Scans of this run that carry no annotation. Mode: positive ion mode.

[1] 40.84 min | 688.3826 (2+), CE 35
[412.226]=11; [480.295]=5; [497.371]=6; [508.244]=15; [509.327]=4; [525.301]=33; [526.245]=12; [575.874]=7
[851.480]=100; [852.521]=41; [853.539]=8; [964.562]=14; [965.662]=6; [1150.569]=8

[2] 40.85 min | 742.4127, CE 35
[351.280]=10; [352.303]=7; [436.385]=20; [437.438]=12; [464.323]=100; [465.318]=64; [532.272]=5; [533.436]=4
[629.389]=11; [630.423]=14

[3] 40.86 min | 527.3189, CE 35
[229.195]=7; [242.141]=4; [286.202]=18; [299.180]=7; [464.230]=27; [492.292]=24; [509.407]=100; [510.296]=40

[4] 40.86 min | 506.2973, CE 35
[213.088]=10; [276.146]=39; [277.206]=28; [294.120]=100; [341.184]=78; [487.495]=4; [488.270]=18

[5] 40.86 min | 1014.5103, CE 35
[498.311]=16; [696.367]=22; [794.569]=25; [795.448]=100; [796.499]=66; [812.407]=28; [813.497]=33; [865.478]=19
[866.411]=60; [867.403]=67; [883.384]=34; [884.410]=37; [996.513]=12; [997.495]=26

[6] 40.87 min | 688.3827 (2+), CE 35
[412.231]=10; [413.215]=5; [497.385]=5; [498.381]=5; [508.289]=13; [525.293]=28; [526.297]=14; [575.674]=7
[851.476]=100; [852.488]=46; [853.592]=7; [964.534]=16; [965.594]=8; [1150.603]=8

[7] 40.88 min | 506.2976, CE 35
[213.098]=9; [276.166]=39; [277.189]=25; [294.136]=100; [341.198]=84; [488.241]=17

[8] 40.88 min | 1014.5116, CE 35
[498.304]=20; [696.402]=23; [777.354]=15; [794.511]=26; [795.418]=82; [796.316]=100; [812.327]=22; [813.427]=42
[866.453]=70; [867.413]=73; [883.351]=22; [884.418]=66; [980.435]=16; [997.466]=37

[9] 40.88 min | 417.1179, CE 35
[255.137]=100

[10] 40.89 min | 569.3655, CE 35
[226.070]=5; [357.237]=100; [437.161]=5; [551.322]=4

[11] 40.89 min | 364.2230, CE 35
[171.096]=15; [198.956]=100

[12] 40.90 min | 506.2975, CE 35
[213.152]=10; [276.204]=39; [277.139]=32; [294.112]=100; [321.144]=5; [341.294]=84; [488.247]=14; [489.253]=4

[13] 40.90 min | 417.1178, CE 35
[255.096]=100

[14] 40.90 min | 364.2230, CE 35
[171.010]=14; [199.049]=100

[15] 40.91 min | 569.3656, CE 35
[226.098]=5; [357.227]=100

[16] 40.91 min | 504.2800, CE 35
[173.006]=64; [245.191]=5; [263.221]=5; [287.153]=17; [320.276]=100; [332.213]=33; [401.205]=4; [415.209]=6
[429.275]=7; [486.437]=24

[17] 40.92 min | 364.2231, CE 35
[171.025]=15; [199.062]=100

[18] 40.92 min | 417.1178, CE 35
[255.086]=100

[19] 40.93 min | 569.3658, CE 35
[226.158]=6; [357.253]=100; [551.372]=4

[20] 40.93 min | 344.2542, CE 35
[185.027]=18; [199.238]=6; [212.203]=19; [213.087]=100; [227.006]=70; [264.028]=5; [298.208]=7; [321.829]=12
[326.299]=8; [334.770]=4; [336.976]=5

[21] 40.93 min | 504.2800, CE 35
[173.024]=52; [263.215]=6; [287.163]=17; [320.151]=100; [332.075]=31; [401.358]=5; [429.289]=8; [485.499]=7
[486.385]=19

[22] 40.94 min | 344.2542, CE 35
[185.200]=15; [198.971]=17; [210.947]=10; [212.258]=9; [213.079]=100; [227.035]=91; [230.253]=5; [326.213]=9
[334.843]=5; [335.944]=6

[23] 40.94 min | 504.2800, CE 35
[173.084]=46; [245.107]=5; [263.198]=4; [287.042]=13; [320.169]=100; [332.161]=25; [429.339]=10; [486.215]=14

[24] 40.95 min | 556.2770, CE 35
[245.087]=9; [246.026]=12; [262.085]=9; [263.023]=25; [277.077]=12; [280.149]=100; [391.127]=65; [440.202]=8
[443.322]=9; [510.355]=11; [511.342]=23; [537.723]=14; [538.521]=36; [539.346]=26

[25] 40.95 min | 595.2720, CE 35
[263.036]=28; [280.128]=83; [281.220]=17; [385.154]=23; [412.239]=69; [413.187]=86; [430.232]=100; [532.166]=22
[542.182]=31; [560.301]=87; [561.254]=20; [577.331]=44; [578.296]=90; [579.263]=22

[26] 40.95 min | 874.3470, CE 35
[447.153]=9; [555.251]=12; [557.190]=8; [558.203]=21; [576.312]=53; [594.221]=43; [672.392]=12; [711.338]=11
[721.410]=35; [729.415]=10; [739.314]=100; [757.287]=86; [855.601]=9; [856.436]=33

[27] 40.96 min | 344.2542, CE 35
[185.114]=14; [199.039]=7; [212.989]=100; [227.029]=91

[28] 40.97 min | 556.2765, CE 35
[245.176]=7; [246.160]=11; [262.117]=14; [263.023]=28; [277.170]=11; [280.080]=100; [391.151]=62; [440.261]=7
[443.077]=11; [449.974]=7; [510.227]=9; [511.240]=25; [538.333]=31; [539.221]=38

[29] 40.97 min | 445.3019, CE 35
[185.057]=5; [213.114]=5; [233.108]=54; [243.106]=7; [261.214]=7; [314.218]=38; [340.104]=7; [409.220]=5
[427.356]=100

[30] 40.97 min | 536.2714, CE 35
[258.117]=10; [279.166]=14; [280.267]=5; [388.157]=17; [389.091]=7; [405.269]=14; [406.290]=7; [473.038]=6
[474.090]=5; [501.138]=16; [502.282]=13; [518.349]=96; [519.323]=100; [520.241]=16

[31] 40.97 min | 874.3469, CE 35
[447.215]=14; [465.412]=10; [530.175]=8; [558.237]=17; [576.311]=46; [594.371]=36; [645.398]=10; [721.300]=25
[729.204]=11; [739.325]=100; [757.376]=88; [838.282]=17; [855.591]=12; [856.452]=36

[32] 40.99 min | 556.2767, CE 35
[245.025]=7; [246.103]=10; [262.043]=12; [263.101]=27; [277.069]=12; [280.049]=100; [391.136]=59; [443.287]=8
[449.876]=7; [510.250]=9; [511.225]=25; [537.620]=6; [538.301]=33; [539.221]=34

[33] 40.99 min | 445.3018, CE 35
[213.088]=8; [233.073]=58; [314.264]=25; [409.143]=6; [427.282]=100

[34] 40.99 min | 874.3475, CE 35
[429.227]=9; [557.129]=10; [558.215]=19; [576.273]=47; [594.275]=36; [711.182]=8; [721.334]=22; [729.452]=12
[739.226]=83; [756.624]=9; [757.369]=100; [838.310]=10; [855.714]=8; [856.475]=32

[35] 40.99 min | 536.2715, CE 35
[258.142]=9; [279.162]=11; [388.042]=17; [405.204]=14; [473.030]=7; [501.127]=19; [518.373]=100; [519.270]=50
[520.190]=6

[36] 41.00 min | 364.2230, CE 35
[166.046]=4; [171.050]=19; [172.079]=15; [199.003]=100; [199.972]=86; [206.064]=34; [347.018]=6

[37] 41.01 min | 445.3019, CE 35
[213.037]=9; [215.081]=5; [233.095]=53; [314.186]=23; [409.204]=5; [427.310]=100

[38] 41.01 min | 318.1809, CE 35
[188.079]=10; [204.989]=100

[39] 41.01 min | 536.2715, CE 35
[258.115]=10; [279.190]=16; [280.166]=5; [388.061]=19; [389.163]=11; [405.234]=16; [406.267]=7; [473.194]=6
[474.122]=5; [501.189]=17; [502.266]=12; [518.338]=100; [519.322]=99; [520.319]=13

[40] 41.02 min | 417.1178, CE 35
[255.139]=76; [256.132]=100; [286.149]=9; [321.252]=6; [321.864]=5; [356.276]=8; [374.277]=7; [399.293]=17
[408.877]=4

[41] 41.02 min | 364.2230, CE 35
[171.070]=20; [172.096]=14; [198.973]=100; [200.068]=83; [206.132]=34

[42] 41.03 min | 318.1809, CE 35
[188.021]=10; [205.044]=100

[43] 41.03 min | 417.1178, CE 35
[255.119]=76; [256.096]=100; [399.127]=4

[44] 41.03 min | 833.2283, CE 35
[604.416]=14; [682.981]=34; [684.307]=18; [685.161]=19; [701.345]=62; [702.388]=30; [746.015]=20; [766.282]=14
[769.228]=17; [770.710]=18; [773.583]=18; [814.395]=54; [815.450]=100; [816.375]=16

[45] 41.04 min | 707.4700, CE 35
[344.247]=73; [542.261]=31; [574.457]=31; [580.344]=46; [593.110]=90; [627.323]=34; [641.318]=45; [642.111]=44
[650.650]=86; [671.490]=35; [687.596]=32; [689.297]=100; [690.466]=44; [698.701]=48

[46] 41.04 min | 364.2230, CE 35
[171.022]=19; [172.099]=14; [198.995]=100; [200.060]=83; [206.082]=25

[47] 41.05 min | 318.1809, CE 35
[188.044]=9; [205.001]=100

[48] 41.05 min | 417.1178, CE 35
[255.073]=76; [256.127]=100; [367.737]=5; [374.305]=5; [399.266]=4

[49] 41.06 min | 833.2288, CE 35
[588.328]=24; [590.442]=16; [602.254]=21; [604.547]=19; [670.140]=22; [682.581]=18; [683.524]=20; [701.340]=77
[702.290]=41; [740.372]=18; [773.673]=22; [796.191]=17; [814.515]=100; [815.540]=81

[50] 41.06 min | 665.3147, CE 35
[369.177]=26; [402.377]=8; [488.196]=17; [500.209]=13; [516.203]=100; [528.152]=8; [533.802]=14; [534.457]=9
[547.364]=13; [578.519]=9; [614.619]=9; [629.306]=22; [646.427]=12; [647.322]=73

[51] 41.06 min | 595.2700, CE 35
[263.114]=8; [280.237]=26; [397.405]=8; [412.244]=21; [413.185]=22; [430.273]=24; [433.104]=19; [471.513]=100
[472.412]=10; [532.291]=8; [560.307]=24; [576.489]=9; [577.311]=16; [578.370]=25

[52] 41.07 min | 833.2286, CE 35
[470.352]=56; [588.055]=98; [636.871]=55; [686.543]=71; [688.295]=72; [700.422]=72; [701.300]=100; [702.280]=55
[740.377]=66; [796.461]=71; [814.366]=98; [815.197]=93; [816.347]=83; [824.247]=96

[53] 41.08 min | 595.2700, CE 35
[270.112]=5; [280.234]=15; [397.461]=5; [412.283]=12; [413.212]=12; [430.192]=17; [433.036]=12; [471.531]=100
[472.535]=6; [528.994]=5; [532.258]=5; [560.118]=17; [577.477]=12; [578.411]=16

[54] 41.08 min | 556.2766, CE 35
[245.084]=7; [246.100]=11; [262.236]=12; [263.103]=25; [277.083]=11; [280.116]=100; [281.213]=12; [391.182]=59
[392.251]=15; [510.466]=8; [511.306]=19; [538.339]=31; [539.308]=37; [540.236]=11

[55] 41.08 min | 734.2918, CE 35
[532.290]=19; [568.444]=15; [569.346]=21; [587.395]=31; [602.496]=20; [603.398]=35; [619.327]=16; [667.656]=16
[698.418]=18; [715.401]=53; [716.486]=100; [717.427]=16; [724.537]=21; [725.309]=17

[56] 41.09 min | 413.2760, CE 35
[201.007]=14; [244.915]=49; [253.048]=16; [266.080]=21; [282.211]=15; [298.122]=100; [299.779]=91; [314.228]=47
[324.000]=31; [327.747]=21; [350.106]=24; [364.840]=29; [385.392]=81; [395.119]=84

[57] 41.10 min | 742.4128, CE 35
[351.349]=9; [436.362]=15; [464.413]=100; [532.334]=7; [629.478]=16

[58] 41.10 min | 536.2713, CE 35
[258.069]=10; [279.162]=12; [388.055]=20; [405.234]=17; [473.230]=5; [501.215]=14; [518.336]=100; [519.238]=19

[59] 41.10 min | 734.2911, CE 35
[456.344]=29; [521.082]=35; [568.380]=31; [586.472]=32; [587.434]=60; [602.315]=31; [603.404]=59; [619.480]=40
[626.674]=40; [698.553]=32; [715.346]=100; [716.437]=73; [721.676]=37; [724.672]=86

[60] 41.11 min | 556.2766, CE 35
[245.112]=7; [246.154]=12; [262.068]=8; [263.068]=23; [277.168]=12; [280.108]=100; [281.124]=16; [391.163]=56
[392.263]=15; [443.320]=8; [511.241]=21; [538.388]=28; [539.278]=42; [540.306]=14

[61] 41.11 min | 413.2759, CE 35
[132.165]=15; [182.831]=16; [211.094]=18; [228.975]=40; [282.249]=27; [298.186]=100; [300.232]=76; [326.314]=19
[365.850]=22; [367.237]=47; [388.066]=33; [390.086]=14; [395.349]=35; [403.854]=64

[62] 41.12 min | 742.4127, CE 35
[351.276]=9; [436.370]=16; [464.304]=100; [532.325]=6; [629.504]=13

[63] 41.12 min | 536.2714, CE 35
[258.067]=8; [279.245]=12; [388.072]=20; [405.256]=18; [473.101]=8; [501.301]=16; [518.338]=100; [519.210]=24

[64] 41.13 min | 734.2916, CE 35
[439.245]=19; [490.276]=35; [532.037]=23; [557.712]=23; [601.846]=42; [620.726]=47; [628.638]=39; [640.600]=20
[676.218]=26; [677.143]=27; [689.371]=31; [701.486]=30; [715.765]=100; [724.645]=77

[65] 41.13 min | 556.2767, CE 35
[245.096]=8; [246.104]=11; [262.249]=17; [263.038]=24; [277.089]=8; [280.082]=100; [281.202]=18; [391.172]=58
[392.164]=19; [511.217]=19; [512.283]=8; [538.390]=32; [539.264]=47; [540.211]=15

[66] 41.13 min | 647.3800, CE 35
[217.111]=5; [261.164]=6; [332.193]=20; [403.179]=30; [431.148]=100; [629.405]=10

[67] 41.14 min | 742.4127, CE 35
[323.286]=4; [351.355]=8; [436.389]=18; [464.377]=100; [532.332]=8; [568.370]=5; [629.507]=15

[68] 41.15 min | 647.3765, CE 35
[217.168]=6; [261.161]=5; [332.195]=23; [403.209]=30; [431.174]=100; [629.410]=8

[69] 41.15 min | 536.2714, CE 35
[258.045]=9; [279.176]=13; [388.142]=20; [405.351]=15; [472.967]=8; [501.081]=20; [517.312]=5; [518.339]=100
[519.355]=20; [526.642]=7

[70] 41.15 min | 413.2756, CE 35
[168.950]=8; [211.110]=29; [229.283]=9; [253.262]=16; [275.336]=12; [282.275]=30; [298.168]=100; [300.296]=43
[328.293]=9; [340.382]=10; [349.993]=12; [376.189]=17; [401.035]=12; [407.037]=9

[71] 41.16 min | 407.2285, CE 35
[155.990]=11; [156.977]=9; [184.999]=27; [223.091]=49; [241.988]=18; [303.113]=11; [304.182]=12; [313.206]=16
[331.112]=32; [332.198]=18; [389.238]=100; [390.169]=23; [392.453]=7; [398.164]=10

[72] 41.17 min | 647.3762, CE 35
[217.150]=4; [261.139]=6; [332.142]=21; [403.233]=33; [431.175]=100; [628.362]=5; [629.290]=7

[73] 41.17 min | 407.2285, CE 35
[156.132]=20; [157.079]=10; [184.992]=26; [223.163]=47; [242.085]=12; [257.989]=6; [303.256]=10; [313.114]=17
[331.057]=18; [332.024]=12; [351.852]=7; [389.217]=100; [390.228]=28; [398.222]=12

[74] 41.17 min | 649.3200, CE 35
[316.253]=21; [332.166]=10; [333.186]=7; [404.253]=16; [431.176]=26; [432.150]=64; [435.279]=38; [445.142]=11
[463.146]=100; [560.377]=7; [583.546]=8; [630.490]=8; [631.455]=12; [639.758]=7

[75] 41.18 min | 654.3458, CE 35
[279.135]=10; [313.212]=12; [394.300]=9; [407.132]=6; [430.371]=100; [519.135]=12; [536.532]=11; [537.300]=24
[540.488]=16; [610.496]=11; [616.185]=7; [635.365]=6; [636.375]=37; [645.076]=41

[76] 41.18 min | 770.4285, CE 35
[413.213]=19; [431.204]=9; [483.312]=8; [498.382]=20; [502.824]=10; [526.371]=100; [539.794]=9; [544.337]=10
[548.433]=8; [568.239]=7; [639.723]=8; [697.229]=10; [704.003]=9; [752.689]=10

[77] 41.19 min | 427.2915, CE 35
[169.023]=8; [197.070]=48; [231.053]=20; [261.042]=4; [263.207]=4; [268.046]=10; [296.144]=100; [310.244]=6
[314.317]=5; [328.193]=75; [381.350]=11; [409.276]=15

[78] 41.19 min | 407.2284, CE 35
[156.117]=9; [157.093]=9; [184.940]=29; [223.030]=48; [242.029]=11; [276.128]=8; [303.260]=10; [313.122]=4
[331.087]=12; [332.258]=7; [389.309]=100; [390.304]=28; [398.256]=5

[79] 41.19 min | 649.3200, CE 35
[316.097]=17; [332.114]=11; [333.209]=7; [403.142]=7; [404.205]=11; [431.236]=19; [432.216]=57; [433.279]=6
[435.199]=41; [445.243]=14; [463.159]=100; [560.275]=8; [630.247]=6; [631.328]=17

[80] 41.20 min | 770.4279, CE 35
[245.219]=6; [366.876]=5; [413.213]=14; [441.501]=4; [481.323]=6; [498.342]=30; [508.268]=8; [525.768]=14
[526.402]=100; [562.599]=13; [595.547]=5; [639.623]=6; [726.193]=4; [752.429]=8

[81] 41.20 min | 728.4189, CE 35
[413.302]=6; [431.296]=8; [498.316]=9; [544.362]=100; [579.393]=4; [597.351]=59; [710.394]=11

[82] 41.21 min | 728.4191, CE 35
[413.247]=7; [431.212]=9; [480.289]=4; [498.276]=12; [544.373]=100; [579.388]=4; [597.317]=63; [710.422]=12

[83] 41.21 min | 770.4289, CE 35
[245.107]=8; [358.131]=7; [367.198]=6; [385.094]=9; [395.216]=8; [413.150]=33; [453.292]=5; [481.328]=8
[498.253]=29; [508.309]=17; [526.335]=100; [544.225]=5; [605.289]=5; [752.537]=15

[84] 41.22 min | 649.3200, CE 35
[316.227]=15; [332.125]=9; [333.141]=8; [403.174]=10; [404.299]=14; [418.279]=7; [431.163]=25; [432.204]=58
[433.180]=8; [435.230]=46; [445.310]=11; [463.156]=100; [630.557]=8; [631.406]=14

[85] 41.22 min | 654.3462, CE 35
[279.198]=17; [313.190]=14; [430.342]=100; [443.360]=17; [536.346]=37; [537.240]=41; [540.587]=16; [562.086]=21
[609.731]=16; [610.627]=16; [619.367]=21; [635.573]=36; [636.452]=28; [644.884]=20

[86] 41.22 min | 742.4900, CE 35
[245.099]=6; [344.171]=21; [351.220]=12; [436.304]=15; [455.419]=5; [459.281]=15; [464.302]=100; [469.334]=6
[532.331]=8; [540.330]=7; [568.407]=31; [629.368]=16; [683.469]=13; [724.533]=5

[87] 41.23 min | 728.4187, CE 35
[413.238]=7; [431.284]=6; [498.272]=10; [544.357]=100; [579.317]=5; [597.344]=65; [710.439]=8

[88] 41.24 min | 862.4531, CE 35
[435.395]=13; [549.477]=12; [550.380]=23; [609.249]=11; [626.288]=26; [644.346]=23; [662.450]=100; [713.343]=19
[714.401]=12; [731.409]=36; [826.511]=9; [827.498]=13; [844.443]=73; [845.493]=65

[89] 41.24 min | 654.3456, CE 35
[279.157]=26; [326.348]=18; [430.235]=100; [521.595]=22; [523.457]=20; [537.406]=48; [540.355]=69; [541.173]=23
[543.315]=20; [569.790]=23; [609.672]=18; [636.367]=72; [637.645]=34; [645.299]=49

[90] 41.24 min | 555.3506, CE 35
[197.084]=8; [328.304]=78; [407.106]=15; [424.326]=5; [520.378]=6; [537.337]=100; [538.284]=16

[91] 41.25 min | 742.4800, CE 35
[245.098]=12; [344.140]=31; [351.387]=11; [436.318]=16; [455.312]=9; [459.294]=17; [464.376]=100; [469.392]=8
[532.279]=8; [540.463]=10; [568.432]=54; [629.397]=12; [683.451]=24

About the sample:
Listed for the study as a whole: food metagenome, blank sample
Acquired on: LTQ-FT (Thermo Fisher Scientific)
This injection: organism: food metagenome; food: Natto
Project: Untargeted metabolome analysis of foods using LC-MS (1)
Accession: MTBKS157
